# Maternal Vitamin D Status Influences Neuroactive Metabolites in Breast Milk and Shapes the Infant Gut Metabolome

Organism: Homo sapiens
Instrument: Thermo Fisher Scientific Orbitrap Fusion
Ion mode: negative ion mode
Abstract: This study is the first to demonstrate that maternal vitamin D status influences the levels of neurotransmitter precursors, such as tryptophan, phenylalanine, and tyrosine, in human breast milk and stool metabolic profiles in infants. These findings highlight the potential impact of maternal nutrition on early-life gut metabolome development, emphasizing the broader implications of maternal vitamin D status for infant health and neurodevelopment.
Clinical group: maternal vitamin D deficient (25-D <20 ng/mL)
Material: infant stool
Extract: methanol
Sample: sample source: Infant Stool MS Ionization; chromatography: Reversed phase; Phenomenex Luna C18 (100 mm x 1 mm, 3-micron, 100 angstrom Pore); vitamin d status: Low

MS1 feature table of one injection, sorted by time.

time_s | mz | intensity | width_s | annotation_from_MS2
1476 | 116.9285 | 4.6e5 | 10 |
1477 | 383.1530 | 1.4e6 | 23 |
1480 | 568.3615 | 7.8e5 | 9 | LPC 18:0, C26H54NO7P [M+HCOO]-
1485 | 116.9285 | 4.4e5 | 5 |
1487 | 367.2461 | 1.5e5 | 10 |
1488 | 116.9284 | 3.8e5 | 10 |
1493 | 299.2591 | 1.5e7 | 13 |
1493 | 335.2356 | 2.6e5 | 15 |
1493 | 599.5253 | 3.4e6 | 10 |
1493 | 399.1841 | 2.6e5 | 8 |
1496 | 116.9285 | 3.2e5 | 2 |
1498 | 116.9284 | 3.4e5 | 3 |
1500 | 116.9285 | 3.5e5 | 3 |
1503 | 116.9284 | 4.6e5 | 6 |
1506 | 368.2801 | 2.8e5 | 8 |
1507 | 116.9285 | 4.7e5 | 8 |
1515 | 469.2265 | 1.6e5 | 24 |
1519 | 116.9284 | 4.4e5 | 9 |
1524 | 464.3146 | 1.9e5 | 10 | C23H47NO6P-
1529 | 116.9285 | 4.2e5 | 3 |
1530 | 477.3430 | 4.4e5 | 11 |
1533 | 116.9284 | 4.1e5 | 6 |
1538 | 168.9894 | 5.1e5 | 4 |
1543 | 116.9284 | 4.1e5 | 11 |
1544 | 168.9894 | 5.0e5 | 7 |
1549 | 116.9284 | 4.2e5 | 6 |
1555 | 471.2423 | 1.5e7 | 45 |
1555 | 168.9894 | 5.2e5 | 23 |
1556 | 116.9284 | 4.3e5 | 10 |
1565 | 116.9284 | 4.0e5 | 1 |
1568 | 116.9285 | 3.8e5 | 2 |
1569 | 116.9284 | 4.2e5 | 4 |
1569 | 427.1794 | 1.7e5 | 36 |
1573 | 168.9894 | 4.9e5 | 4 |
1578 | 168.9894 | 4.9e5 | 3 |
1578 | 412.1877 | 5.8e5 | 35 |
1584 | 116.9284 | 4.1e5 | 12 |
1584 | 411.1845 | 2.5e6 | 35 |
1592 | 116.9284 | 3.8e5 | 4 |
1595 | 116.9285 | 3.9e5 | 5 |
1610 | 116.9285 | 3.4e5 | 4 |
1612 | 116.9284 | 3.8e5 | 3 |
1613 | 116.9285 | 3.5e5 | 2 |
1621 | 116.9285 | 3.6e5 | 3 |
1624 | 443.3013 | 4.2e5 | 7 |
1624 | 116.9285 | 3.7e5 | 9 |
1630 | 116.9285 | 3.3e5 | 3 |
1634 | 116.9285 | 3.3e5 | 4 |
1644 | 116.9285 | 3.2e5 | 2 |
1646 | 116.9285 | 3.2e5 | 4 |
1648 | 168.9894 | 5.7e5 | 130 |
1650 | 116.9284 | 3.1e5 | 2 |
1653 | 116.9285 | 3.1e5 | 11 |
1659 | 116.9285 | 2.9e5 | 2 |
1659 | 144.9234 | 1.5e5 | 11 |
1667 | 116.9285 | 2.8e5 | 2 |
1678 | 116.9285 | 2.6e5 | 5 |
1683 | 116.9284 | 2.2e5 | 2 |
1685 | 116.9284 | 2.2e5 | 2 |
1686 | 379.1578 | 2.4e5 | 4 |
1686 | 134.8946 | 2.2e5 | 1 |
1686 | 116.9284 | 2.3e5 | 3 |
1687 | 134.8946 | 1.5e5 | 7 |
1690 | 116.9284 | 2.4e5 | 7 |
1703 | 116.9285 | 1.9e5 | 3 |
1706 | 115.9206 | 1.5e5 | 6 |
1711 | 116.9284 | 2.1e5 | 4 |
1715 | 116.9284 | 1.9e5 | 3 |
1727 | 144.9234 | 1.5e5 | 7 |
1729 | 116.9284 | 1.7e5 | 3 |
1733 | 168.9894 | 3.4e5 | 117 |
1743 | 144.9234 | 1.5e5 | 7 |
1745 | 116.9284 | 1.7e5 | 5 |
1747 | 115.9206 | 1.6e5 | 22 |
1751 | 115.9206 | 1.6e5 | 3 |
1755 | 115.9206 | 1.5e5 | 2 |
1756 | 144.9234 | 1.9e5 | 7 |
1756 | 116.9284 | 1.6e5 | 7 |
1756 | 100.9335 | 1.6e5 | 6 |
1758 | 134.8947 | 1.5e5 | 4 |
1761 | 355.1579 | 1.0e6 | 6 |
1761 | 134.8946 | 2.6e5 | 7 |
1761 | 617.4817 | 1.5e5 | 4 |
1764 | 100.9335 | 1.5e5 | 11 |
1765 | 144.9234 | 1.8e5 | 8 |
1767 | 116.9284 | 1.7e5 | 3 |
1767 | 115.9206 | 1.6e5 | 14 |
1775 | 144.9234 | 1.5e5 | 5 |
1779 | 116.9284 | 1.8e5 | 11 |
1779 | 115.9206 | 1.6e5 | 2 |
1779 | 100.9335 | 1.5e5 | 12 |
1781 | 134.8946 | 1.9e5 | 7 |
1781 | 381.1735 | 9.5e5 | 7 |
1781 | 115.9206 | 1.5e5 | 3 |
1783 | 144.9234 | 1.7e5 | 4 |
1785 | 115.9206 | 1.8e5 | 3 |
1786 | 116.9284 | 1.5e5 | 3 |
1790 | 116.9284 | 1.5e5 | 2 |
1793 | 134.8946 | 1.4e5 | 4 |
1799 | 134.8946 | 1.4e5 | 10 |
1800 | 318.9794 | 7.6e6 | 46 |
1800 | 115.9206 | 1.6e5 | 4 |
1800 | 116.9284 | 1.6e5 | 7 |
1803 | 115.9206 | 1.6e5 | 8 |
1808 | 115.9207 | 1.4e5 | 3 |
1812 | 144.9234 | 1.7e5 | 3 |
1815 | 116.9284 | 1.5e5 | 7 |
1823 | 115.9206 | 1.5e5 | 19 |
1823 | 144.9234 | 1.5e5 | 14 |
1826 | 362.9692 | 1.4e7 | 88 |
1826 | 116.9284 | 1.5e5 | 10 |
1891 | 212.9792 | 3.3e5 | 9 |
1899 | 115.9206 | 1.5e5 | 3 |
1902 | 115.9206 | 1.5e5 | 3 |
1902 | 116.9284 | 1.5e5 | 16 |
1914 | 115.9206 | 1.6e5 | 3 |
1917 | 116.9284 | 1.5e5 | 4 |
1919 | 115.9206 | 1.7e5 | 4 |
1921 | 115.9206 | 1.5e5 | 4 |
1928 | 144.9234 | 1.5e5 | 3 |
1930 | 383.1891 | 3.5e5 | 3 |
1930 | 115.9206 | 1.5e5 | 3 |
1930 | 116.9284 | 1.5e5 | 7 |
1934 | 144.9234 | 1.5e5 | 10 |
1934 | 115.9206 | 1.5e5 | 3 |
1934 | 116.9284 | 1.5e5 | 4 |
1951 | 116.9284 | 1.5e5 | 4 |
1951 | 144.9234 | 1.4e5 | 3 |
1956 | 116.9284 | 1.5e5 | 4 |
1961 | 144.9234 | 1.5e5 | 7 |
1962 | 144.9235 | 1.5e5 | 1 |
1962 | 168.9894 | 2.8e5 | 9 |
1967 | 168.9894 | 2.6e5 | 11 |
1968 | 116.9285 | 1.6e5 | 6 |
1972 | 116.9284 | 1.6e5 | 4 |
1973 | 115.9206 | 1.6e5 | 16 |
1976 | 212.9792 | 2.6e5 | 4 |
1977 | 116.9284 | 1.5e5 | 3 |
1978 | 168.9894 | 2.6e5 | 14 |
1981 | 144.9234 | 1.6e5 | 10 |
1981 | 116.9284 | 1.5e5 | 6 |
1982 | 115.9206 | 1.4e5 | 3 |
1995 | 212.9792 | 3.3e5 | 4 |
1995 | 168.9894 | 2.4e5 | 11 |
2010 | 168.9894 | 2.4e5 | 5 |
2026 | 212.9792 | 2.2e5 | 3 |
2027 | 168.9894 | 1.5e5 | 3 |
2032 | 363.9725 | 3.3e5 | 2 |
2032 | 212.9792 | 2.5e5 | 2 |
2032 | 168.9894 | 1.8e5 | 2 |
2034 | 212.9792 | 1.8e5 | 2 |
2038 | 362.9692 | 3.9e6 | 2 |
2038 | 318.9795 | 2.4e6 | 2 |
2054 | 212.9792 | 1.8e5 | 3 |
2064 | 212.9792 | 1.5e5 | 2 |
2068 | 212.9792 | 2.0e5 | 2 |
2068 | 168.9894 | 1.6e5 | 9 |
2084 | 168.9894 | 1.5e5 | 2 |
2087 | 212.9792 | 2.9e5 | 3 |
2087 | 168.9894 | 1.9e5 | 4 |
2092 | 212.9792 | 2.3e5 | 2 |
2092 | 168.9894 | 1.5e5 | 10 |
2114 | 174.9561 | 3.0e5 | 21 |
2115 | 116.9285 | 1.8e5 | 4 |
2120 | 116.9284 | 2.8e5 | 6 |
2123 | 116.9284 | 3.4e5 | 3 |
2123 | 524.2995 | 9.8e5 | 21 | C24H47NO9P-
2126 | 116.9284 | 3.7e5 | 5 |
2130 | 116.9285 | 3.9e5 | 6 |
2130 | 462.9632 | 1.5e5 | 52 |
2133 | 471.2421 | 1.8e5 | 37 |
2133 | 527.2685 | 5.5e5 | 21 |
2133 | 116.9284 | 3.8e5 | 3 |
2134 | 318.9795 | 6.2e6 | 65 |
2135 | 413.2001 | 2.9e5 | 20 |
2138 | 116.9284 | 3.5e5 | 5 |
2139 | 487.2371 | 1.8e5 | 34 |
2140 | 362.9692 | 1.2e7 | 65 |
2144 | 116.9285 | 3.3e5 | 5 |
2146 | 385.1687 | 2.0e5 | 23 |
2147 | 168.9894 | 5.8e5 | 33 |
2147 | 158.0823 | 1.4e5 | 18 |
2154 | 541.2478 | 2.3e5 | 25 |
2160 | 116.9285 | 3.0e5 | 19 |
2164 | 469.2264 | 4.6e5 | 33 |
2164 | 513.2892 | 1.7e5 | 52 |
2174 | 207.9311 | 1.6e5 | 9 |
2181 | 146.9386 | 1.5e5 | 29 |
2183 | 146.9385 | 1.5e5 | 2 |
2187 | 190.9284 | 2.5e5 | 104 |
2190 | 307.8558 | 2.2e5 | 103 |
2196 | 429.1950 | 2.0e5 | 34 |
2197 | 207.9311 | 2.2e5 | 25 |
2203 | 168.9894 | 7.2e5 | 54 |
2208 | 145.9307 | 2.9e5 | 83 |
2211 | 352.8532 | 3.4e5 | 98 |
2220 | 158.0823 | 2.0e5 | 78 |
2220 | 207.9312 | 2.3e5 | 65 |
2227 | 158.0823 | 1.9e5 | 3 |
2232 | 158.0823 | 2.0e5 | 4 |
